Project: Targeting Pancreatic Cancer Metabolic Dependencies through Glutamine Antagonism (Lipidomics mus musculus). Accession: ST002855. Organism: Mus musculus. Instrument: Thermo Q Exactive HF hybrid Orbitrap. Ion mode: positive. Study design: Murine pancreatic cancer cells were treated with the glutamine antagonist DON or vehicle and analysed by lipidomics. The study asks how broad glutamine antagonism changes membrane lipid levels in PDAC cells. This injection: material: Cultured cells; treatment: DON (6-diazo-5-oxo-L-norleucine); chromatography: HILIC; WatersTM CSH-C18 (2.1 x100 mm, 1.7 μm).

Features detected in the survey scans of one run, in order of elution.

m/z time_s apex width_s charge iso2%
388.3055 1175 1.4e5 5 - -
418.2799 1175 1.4e5 6 - -
421.3270 1175 1.4e5 5 - -
393.2591 1175 1.4e5 5 - -
422.3111 1175 1.4e5 6 - -
423.3062 1175 1.4e5 5 - -
364.3054 1175 1.4e5 5 - -
391.2436 1175 1.3e5 5 - -
376.2329 1175 1.3e5 5 - -
395.3113 1175 1.3e5 5 - -
418.3162 1175 1.3e5 6 - -
362.3009 1175 1.3e5 5 - -
368.2641 1175 1.3e5 5 - -
381.2956 1175 1.3e5 5 - -
409.2905 1175 1.2e5 5 - -
395.2747 1175 1.1e5 5 - -
451.3374 1175 1.1e5 5 - -
416.2642 1175 1.1e5 6 - -
392.3114 1175 1.1e5 6 - -
379.3163 1175 1.1e5 6 - -
450.3061 1175 1.1e5 5 - -
448.3270 1175 1.1e5 6 - -
437.3219 1175 1.1e5 6 - -
435.3427 1175 1.1e5 5 - -
375.3212 1175 1.0e5 6 - -
378.2959 1175 1.0e5 5 - -
443.2753 1175 1.0e5 6 - -
364.2798 1175 1.0e5 5 - -
422.2747 1175 1.0e5 5 - -
362.2171 1175 1.0e5 4 - -
424.2900 1175 1.0e5 6 - -
379.2434 1175 9.9e4 5 - -
491.3324 1175 9.9e4 6 - -
394.2433 1175 9.8e4 4 - -
489.3533 1175 9.8e4 6 - -
436.2904 1175 9.7e4 6 - -
447.2701 1175 9.7e4 5 - -
435.2701 1175 9.7e4 5 - -
409.3269 1175 9.7e4 5 - -
389.2280 1175 9.5e4 5 - -
444.2959 1175 9.4e4 8 - -
462.3061 1175 9.2e4 6 - -
410.3110 1175 9.1e4 5 - -
462.3425 1175 9.0e4 5 - -
408.2589 1175 9.0e4 4 - -
434.2750 1175 8.9e4 6 - -
475.3012 1175 8.8e4 6 - -
377.2279 1175 8.7e4 6 - -
479.3326 1175 8.5e4 6 - -
464.3218 1175 8.4e4 6 - -
448.2910 1175 8.3e4 6 - -
378.2592 1175 8.3e4 5 - -
381.2592 1175 8.3e4 4 - -
370.2223 1175 8.3e4 8 - -
468.3170 1175 8.2e4 6 - -
396.2590 1175 8.2e4 6 - -
388.2329 1175 8.2e4 8 - -
451.3011 1175 8.2e4 5 - -
466.3376 1175 8.2e4 8 - -
462.3171 1175 8.2e4 8 - -
466.3011 1175 8.0e4 5 - -
463.3011 1175 7.8e4 5 - -
430.2802 1175 7.8e4 6 - -
415.2440 1175 7.7e4 6 - -
465.3168 1175 7.6e4 5 - -
371.2176 1175 7.6e4 6 - -
406.3272 1175 7.4e4 5 - -
358.2951 1175 7.3e4 8 - -
519.3640 1175 7.3e4 5 - -
420.2593 1175 7.2e4 6 - -
424.3266 1175 7.1e4 8 - -
356.2068 1175 7.1e4 8 - -
414.2487 1175 6.8e4 6 - -
480.3168 1175 6.4e4 6 - -
450.3426 1175 6.3e4 8 - -
476.3218 1175 6.3e4 6 - -
412.2902 1175 6.2e4 5 - -
446.2748 1175 6.2e4 5 - -
357.2019 1175 6.2e4 6 - -
454.3009 1175 6.0e4 6 - -
460.2904 1175 5.5e4 6 - -
402.3213 1175 5.4e4 6 - -
504.3531 1175 4.5e4 8 - -
383.2176 1175 4.5e4 8 - -
390.2959 1177 2.2e5 5 - -
383.2538 1177 2.2e5 5 - -
368.2542 1177 2.1e5 5 - -
355.2226 1177 2.1e5 5 - -
353.2434 1177 2.1e5 5 - -
354.2387 1177 2.1e5 5 - -
376.2804 1177 2.1e5 6 - -
443.3115 1177 2.0e5 5 - -
412.2805 1177 2.0e5 5 - -
398.3012 1177 2.0e5 5 - -
403.3164 1177 2.0e5 6 - -
373.3058 1177 2.0e5 5 - -
358.2334 1177 2.0e5 5 - -
374.2900 1177 2.0e5 6 - -
413.3009 1177 2.0e5 5 - -
406.3159 1177 2.0e5 5 - -
